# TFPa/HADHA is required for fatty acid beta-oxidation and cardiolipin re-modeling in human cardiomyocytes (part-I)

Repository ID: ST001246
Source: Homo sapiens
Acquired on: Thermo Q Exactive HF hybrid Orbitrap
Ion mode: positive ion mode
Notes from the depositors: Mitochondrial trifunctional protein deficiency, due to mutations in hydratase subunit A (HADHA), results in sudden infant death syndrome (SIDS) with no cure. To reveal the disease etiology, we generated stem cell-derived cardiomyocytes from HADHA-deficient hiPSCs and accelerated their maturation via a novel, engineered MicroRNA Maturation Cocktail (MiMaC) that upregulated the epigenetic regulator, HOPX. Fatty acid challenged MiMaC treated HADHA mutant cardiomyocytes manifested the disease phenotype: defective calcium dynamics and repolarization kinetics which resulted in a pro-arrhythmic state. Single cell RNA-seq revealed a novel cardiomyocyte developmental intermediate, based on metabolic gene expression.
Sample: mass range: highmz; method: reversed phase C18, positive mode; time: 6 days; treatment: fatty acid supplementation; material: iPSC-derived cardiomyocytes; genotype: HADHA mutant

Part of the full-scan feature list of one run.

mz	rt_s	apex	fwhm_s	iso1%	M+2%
1519.0483	38	1.7e5	1	100	51
1388.8223	199	3.3e5	4	-	-
1413.0004	200	3.8e4	1	-	-
1339.5487	200	1.8e5	3	108	-
1384.5179	200	1.1e5	3	-	-
1365.5881	200	9.7e4	3	-	-
1494.9286	200	8.6e4	3	-	-
1785.2123	201	2.9e5	2	-	-
1366.0981	201	2.8e5	2	120	-
1384.0187	201	2.2e5	2	-	-
1783.7225	201	2.2e5	2	119	84
1820.6833	201	2.2e5	2	256	-
1378.0271	201	2.2e5	3	-	-
1827.7762	201	2.1e5	3	-	-
1389.8269	201	2.1e5	3	41	-
1799.7010	201	1.8e5	3	257	-
1292.6638	201	1.7e5	2	53	16
1374.0174	201	1.4e5	2	-	-
1808.2725	201	1.3e5	3	-	-
1393.6265	201	6.4e4	3	-	-
1813.2328	201	5.8e4	2	-	-
1355.0366	201	2.1e5	3	185	-
1859.6869	201	2.1e5	3	79	-
1401.1400	201	1.8e5	2	-	-
1822.6847	201	1.6e5	3	145	-
1811.2479	201	1.1e5	3	-	-
1850.1712	201	9.6e4	3	-	-
1376.0016	201	6.8e4	3	-	-
1784.2256	201	6.7e4	3	-	-
1400.6358	201	6.5e4	3	-	-
1414.0039	201	6.4e4	3	135	-
1849.6693	202	3.4e5	3	123	-
1408.4892	202	2.6e5	2	98	-
1910.6376	202	2.4e5	3	72	-
1394.1304	202	2.2e5	2	40	-
1851.1764	202	1.8e5	2	229	-
1394.6345	202	1.8e5	3	-	-
1407.4875	202	1.6e5	3	-	-
1401.6399	202	1.4e5	3	-	-
1409.9962	202	1.4e5	4	71	-
1907.6343	202	1.3e5	3	-	-
1836.3093	202	1.1e5	3	189	-
1357.5197	202	1.1e5	2	174	-
1392.5163	202	1.1e5	3	-	-
1879.6545	202	1.0e5	3	-	-
1342.0230	202	9.3e4	2	137	-
1807.6694	202	8.4e4	3	-	-
1313.6100	225	1.1e5	2	85	42
1823.6735	225	7.1e4	1	114	81
1341.6411	225	4.3e4	2	74	37
1201.4843	225	3.6e4	2	84	39
1213.6846	236	7.4e4	3	-	-
1214.6879	237	4.6e4	3	-	-
1255.6493	243	1.4e5	3	69	59
1313.6079	243	5.5e4	3	78	93
1609.9916	250	4.4e4	2	93	68
1588.0100	250	5.1e4	2	93	-
1616.0424	250	5.1e4	1	86	-
1638.0228	250	4.9e4	1	95	72
1520.0783	250	4.8e4	1	108	55
1566.0272	250	4.7e4	2	84	-
1337.6938	250	4.2e4	1	86	-
1660.0097	250	4.2e4	1	92	-
1281.6313	250	2.9e5	4	87	36
1709.8520	250	1.1e5	2	-	-
1637.8638	250	1.1e5	2	111	-
1245.9178	250	7.8e4	2	-	-
1711.8669	250	7.7e4	1	54	-
1659.8432	250	5.4e4	1	92	82
1353.7238	250	5.0e4	2	95	-
1411.7920	250	3.4e4	2	48	-
1208.7198	250	3.3e4	1	98	-
1296.9477	250	4.0e4	3	85	-
1463.6487	250	3.3e4	3	101	-
1682.9225	251	6.3e4	2	97	-
1405.6937	251	6.0e4	3	-	-
1823.6939	251	5.4e4	2	-	-
1647.8915	251	5.0e4	2	-	-
1845.6928	251	4.0e4	2	-	-
1890.6766	251	3.4e4	1	-	-
1666.8976	251	2.8e5	4	53	26
1687.8771	251	2.4e5	4	97	55
1615.8804	251	1.0e5	2	85	52
1639.8753	251	1.0e5	2	92	-
1551.2167	251	7.8e4	1	-	-
1876.6360	251	5.9e4	2	69	-
1323.5299	251	5.3e4	1	-	-
1547.8729	251	5.2e4	1	-	-
1673.9103	251	5.0e4	1	-	-
1416.8870	251	4.7e4	2	-	-
1390.8136	251	4.3e4	2	-	-
1817.6763	251	3.4e5	3	117	100
1691.9118	251	2.8e5	2	107	76
1754.4809	251	2.4e5	2	-	-
1738.5188	251	1.2e5	2	132	-
1827.7183	251	1.1e5	2	92	81
1757.2164	251	9.3e4	1	100	-
1246.4207	251	8.8e4	4	91	-
1406.7045	251	8.5e4	2	60	-
1323.0317	251	7.7e4	2	-	-
1409.7085	251	3.7e4	3	-	-
1713.8946	252	2.0e5	2	126	62
1539.3764	252	1.9e5	3	-	-
1738.4612	252	1.8e5	2	-	-
1760.4368	252	1.7e5	3	-	-
1768.7855	252	1.1e5	3	97	58
1413.8714	252	7.5e4	3	91	-
1540.0942	252	5.8e4	2	-	-
1344.5344	252	5.1e4	2	-	-
1786.6807	252	4.1e4	2	-	-
1735.8800	252	8.9e4	2	105	-
1552.2250	252	8.3e4	1	-	-
1474.3565	252	2.0e5	3	145	-
1799.8058	252	1.3e5	4	-	-
1708.9373	252	7.4e4	3	-	-
1580.7014	252	3.4e4	2	-	-
1685.8622	253	2.6e5	2	95	-
1427.8842	253	2.4e5	2	116	55
1658.9223	253	1.9e5	2	89	47
1539.7972	253	1.2e5	3	-	-
1347.4561	253	5.6e4	3	-	-
1546.0591	253	3.4e5	2	95	46
1539.5180	253	1.7e5	3	-	-
1539.2334	253	1.6e5	4	17	-
1539.6593	253	1.6e5	3	-	-
1273.8764	253	1.1e5	1	38	-
1297.7386	253	1.1e5	2	-	-
1618.0538	253	1.1e5	2	140	72
1275.4427	253	9.9e4	3	-	-
1596.0720	253	9.9e4	2	91	55
1539.9490	253	8.7e4	3	-	-
1563.0849	253	7.6e4	1	-	-
1795.6030	253	5.7e4	1	130	-
1795.4407	253	5.6e4	5	347	-
1795.2691	253	4.7e4	4	-	-
1612.0056	253	2.6e5	2	101	-
1539.0892	253	1.4e5	3	37	-
1315.7510	253	1.2e5	2	121	72
1669.9641	253	9.5e4	2	-	-
1347.3328	253	7.6e4	3	-	-
1743.8275	253	6.2e4	1	-	-
1640.0390	253	6.1e4	2	151	66
1239.6074	253	5.3e4	3	-	-
1529.0553	253	4.9e4	1	-	-
1538.6628	253	4.3e4	1	-	-
1671.9695	254	7.1e4	2	67	39
1347.0810	254	5.9e4	2	-	-
1727.9175	254	4.4e4	3	-	-
1326.4783	254	3.9e4	3	-	-
1605.9896	254	4.0e4	2	124	-
1275.9452	254	7.1e4	4	-	-
1636.0081	254	6.2e4	2	102	94
1729.9231	254	4.4e4	2	92	-
1215.2554	254	3.6e4	1	82	-
1698.0089	255	9.6e4	3	102	86
1677.0292	255	1.2e5	4	84	-
1245.7604	255	4.0e4	4	-	-
1243.7546	256	1.3e5	4	70	-
1676.0250	256	1.2e5	3	-	-
1701.0268	256	5.6e4	3	-	-
1300.7545	256	4.5e4	2	124	-
1654.0437	256	1.6e5	3	96	55
1679.0414	256	6.4e4	3	-	-
1346.8318	256	5.8e4	4	-	-
1782.0005	256	5.7e4	3	-	-
1402.2134	256	5.5e4	3	82	61
1330.2433	256	5.1e4	2	63	-
1741.5117	256	4.3e4	2	83	-
1731.0191	256	3.7e4	3	-	-
1359.7151	256	3.4e4	2	91	-
1333.2650	256	7.0e4	2	80	-
1836.9429	256	4.4e4	2	119	96
1714.9992	257	3.5e4	3	-	-
1718.0642	257	3.3e5	2	98	49
1343.7549	257	1.2e5	2	132	-
1657.0381	257	9.6e4	3	86	-
1841.9678	257	9.6e4	2	113	90
1777.9900	257	7.9e4	2	101	81
1784.5134	257	6.9e4	2	77	-
1341.2474	257	6.0e4	2	52	46
1402.7150	257	5.9e4	2	72	46
1613.0682	257	5.7e4	2	109	-
1632.0619	257	5.0e4	3	89	53
1757.9868	257	5.0e4	4	89	-
1899.9230	257	4.9e4	3	111	-
1796.9696	257	4.4e4	2	85	67
1690.0284	257	4.1e4	3	113	80
1712.0041	257	4.0e4	3	91	75
1770.4947	257	4.0e4	2	134	-
1820.9716	257	4.0e4	4	111	103
1329.7412	257	3.9e4	3	102	81
1881.9490	257	3.5e4	2	-	-
1339.2246	257	3.5e4	2	78	-
1360.7226	257	3.5e4	3	78	-
1863.9594	257	3.5e4	4	-	-
1635.0486	257	1.3e5	2	91	53
1415.8865	257	1.1e5	1	101	44
1762.5295	257	6.6e4	2	80	-
1716.0416	257	6.6e4	4	-	-
1372.7324	257	6.4e4	2	136	-
